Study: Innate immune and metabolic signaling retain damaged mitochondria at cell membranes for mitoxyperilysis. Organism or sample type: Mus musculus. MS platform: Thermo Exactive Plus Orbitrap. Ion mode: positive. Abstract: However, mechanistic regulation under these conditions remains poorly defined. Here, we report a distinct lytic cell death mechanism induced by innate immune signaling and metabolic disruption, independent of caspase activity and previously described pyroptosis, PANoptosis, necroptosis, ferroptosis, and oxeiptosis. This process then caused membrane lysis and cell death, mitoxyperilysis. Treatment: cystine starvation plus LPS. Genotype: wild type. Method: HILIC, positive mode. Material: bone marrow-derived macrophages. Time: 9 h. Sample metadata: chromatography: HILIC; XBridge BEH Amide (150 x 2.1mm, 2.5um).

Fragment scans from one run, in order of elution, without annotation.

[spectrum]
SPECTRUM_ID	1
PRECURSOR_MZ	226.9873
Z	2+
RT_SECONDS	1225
mass | Abund
62.9819 | 1000

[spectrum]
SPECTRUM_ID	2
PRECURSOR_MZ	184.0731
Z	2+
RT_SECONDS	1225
mass | Abund
60.0810 | 137
71.0729 | 21
86.0963 | 614
98.9840 | 24
104.1069 | 16
124.9998 | 412
184.0732 | 1000

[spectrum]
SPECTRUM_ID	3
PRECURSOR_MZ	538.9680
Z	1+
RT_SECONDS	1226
mass | Abund
128.9534 | 1000

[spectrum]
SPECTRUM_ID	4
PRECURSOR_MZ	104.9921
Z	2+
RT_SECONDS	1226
mass | Abund
50.4297 | 734
53.7906 | 812
62.5364 | 759
67.7580 | 1000
94.1119 | 876
100.8316 | 812

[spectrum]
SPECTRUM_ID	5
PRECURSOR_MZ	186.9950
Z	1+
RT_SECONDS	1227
mass | Abund
104.9922 | 1000

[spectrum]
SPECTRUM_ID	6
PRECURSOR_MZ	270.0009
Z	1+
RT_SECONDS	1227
mass | Abund
104.9922 | 1000
105.9956 | 488

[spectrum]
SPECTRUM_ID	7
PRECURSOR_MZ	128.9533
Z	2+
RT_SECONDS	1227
mass | Abund
61.9740 | 9
62.9819 | 259
128.9534 | 1000

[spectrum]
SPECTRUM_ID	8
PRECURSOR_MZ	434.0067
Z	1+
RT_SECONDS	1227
mass | Abund
104.9922 | 1000
105.9956 | 245
186.9953 | 152
187.9986 | 103

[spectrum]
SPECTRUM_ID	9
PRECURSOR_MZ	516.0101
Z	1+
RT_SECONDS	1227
mass | Abund
104.9922 | 1000
105.9956 | 196
186.9952 | 524
187.9986 | 269
268.9978 | 25
270.0012 | 24

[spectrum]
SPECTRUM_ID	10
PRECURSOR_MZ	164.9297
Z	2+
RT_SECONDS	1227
mass | Abund
62.9819 | 429
164.9299 | 1000

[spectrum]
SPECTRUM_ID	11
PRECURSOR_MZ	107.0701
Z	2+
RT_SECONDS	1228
mass | Abund
50.9333 | 34
55.5384 | 29
62.7192 | 29
63.0442 | 53
81.5296 | 34
89.0596 | 1000
99.5079 | 36
112.4831 | 36

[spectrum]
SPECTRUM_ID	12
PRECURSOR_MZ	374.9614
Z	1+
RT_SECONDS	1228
mass | Abund
128.9534 | 1000

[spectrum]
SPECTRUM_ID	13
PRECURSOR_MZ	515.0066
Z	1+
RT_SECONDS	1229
mass | Abund
104.9922 | 1000
186.9952 | 670
268.9977 | 39

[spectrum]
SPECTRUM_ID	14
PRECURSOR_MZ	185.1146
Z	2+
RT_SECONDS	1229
mass | Abund
56.3078 | 8
60.5411 | 10
61.0885 | 9
62.0336 | 8
78.6548 | 12
83.1128 | 9
87.0997 | 51
91.6204 | 40
97.7323 | 12
104.1496 | 10
124.9997 | 14
126.3618 | 12
128.3589 | 11
140.5608 | 12
144.8797 | 12
171.8970 | 15
185.1147 | 1000

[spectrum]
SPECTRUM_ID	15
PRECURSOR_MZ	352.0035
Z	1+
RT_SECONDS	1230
mass | Abund
104.9922 | 1000
105.9956 | 322
186.9118 | 23
186.9953 | 75
187.9986 | 70

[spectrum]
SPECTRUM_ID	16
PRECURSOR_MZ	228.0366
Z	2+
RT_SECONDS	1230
mass | Abund
62.9819 | 104
86.0963 | 160
104.9922 | 634
124.9374 | 83
168.9636 | 1000
228.0368 | 24

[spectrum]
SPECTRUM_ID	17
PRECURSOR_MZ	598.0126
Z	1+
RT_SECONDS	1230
mass | Abund
104.9922 | 1000
105.9955 | 167
186.9952 | 773
187.9986 | 302
268.9145 | 24
268.9978 | 76
270.0012 | 55

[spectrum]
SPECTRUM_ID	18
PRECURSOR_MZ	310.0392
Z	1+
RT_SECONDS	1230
mass | Abund
86.0963 | 61
104.9922 | 492
168.9636 | 1000
228.0369 | 188

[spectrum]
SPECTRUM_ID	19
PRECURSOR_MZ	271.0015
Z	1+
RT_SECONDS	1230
mass | Abund
104.9922 | 1000
105.9956 | 109
106.9964 | 453

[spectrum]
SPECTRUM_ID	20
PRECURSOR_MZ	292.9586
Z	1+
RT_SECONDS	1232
mass | Abund
128.9534 | 1000

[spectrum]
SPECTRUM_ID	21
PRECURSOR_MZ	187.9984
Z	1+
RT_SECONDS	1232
mass | Abund
104.9922 | 1000
105.9956 | 946

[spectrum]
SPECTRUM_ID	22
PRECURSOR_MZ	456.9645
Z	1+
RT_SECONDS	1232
mass | Abund
128.9534 | 1000

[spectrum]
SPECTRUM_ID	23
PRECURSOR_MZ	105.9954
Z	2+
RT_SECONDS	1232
mass | Abund
50.3882 | 311
51.0150 | 321
51.0316 | 346
52.0582 | 377
53.2601 | 340
55.0243 | 377
55.7600 | 329
60.0446 | 724
61.2588 | 386
65.5098 | 411
69.6022 | 393
72.0443 | 1000
72.0928 | 394
74.5442 | 359
116.6191 | 386
120.4462 | 487

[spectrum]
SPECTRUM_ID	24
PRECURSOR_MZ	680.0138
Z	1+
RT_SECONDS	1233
mass | Abund
104.9922 | 679
105.9956 | 93
186.9953 | 1000
187.9986 | 303
268.9145 | 37
268.9979 | 248
270.0013 | 140

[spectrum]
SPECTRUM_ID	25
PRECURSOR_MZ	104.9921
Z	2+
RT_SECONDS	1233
mass | Abund
50.2683 | 534
53.0578 | 521
53.4973 | 404
56.8517 | 500
57.1417 | 425
64.1469 | 449
67.6253 | 422
67.9116 | 480
83.2134 | 520
90.5519 | 478
91.4961 | 429
94.2108 | 501
95.0269 | 455
104.9925 | 1000
117.2546 | 508
118.0851 | 492
119.8590 | 528
121.5339 | 686

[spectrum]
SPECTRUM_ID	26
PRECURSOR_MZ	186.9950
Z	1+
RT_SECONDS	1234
mass | Abund
104.9923 | 1000

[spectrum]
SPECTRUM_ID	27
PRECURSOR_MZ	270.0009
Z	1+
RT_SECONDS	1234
mass | Abund
104.9923 | 1000
105.9956 | 483

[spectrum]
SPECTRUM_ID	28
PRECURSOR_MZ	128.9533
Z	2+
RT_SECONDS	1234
mass | Abund
62.9819 | 273
128.9534 | 1000

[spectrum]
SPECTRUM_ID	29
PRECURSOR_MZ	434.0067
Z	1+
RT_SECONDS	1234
mass | Abund
104.9922 | 1000
105.9956 | 248
186.9952 | 157
187.9986 | 107

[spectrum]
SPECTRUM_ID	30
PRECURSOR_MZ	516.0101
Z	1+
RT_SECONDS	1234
mass | Abund
104.9922 | 1000
105.9956 | 189
186.9953 | 528
187.9986 | 261
268.9979 | 24
270.0013 | 20
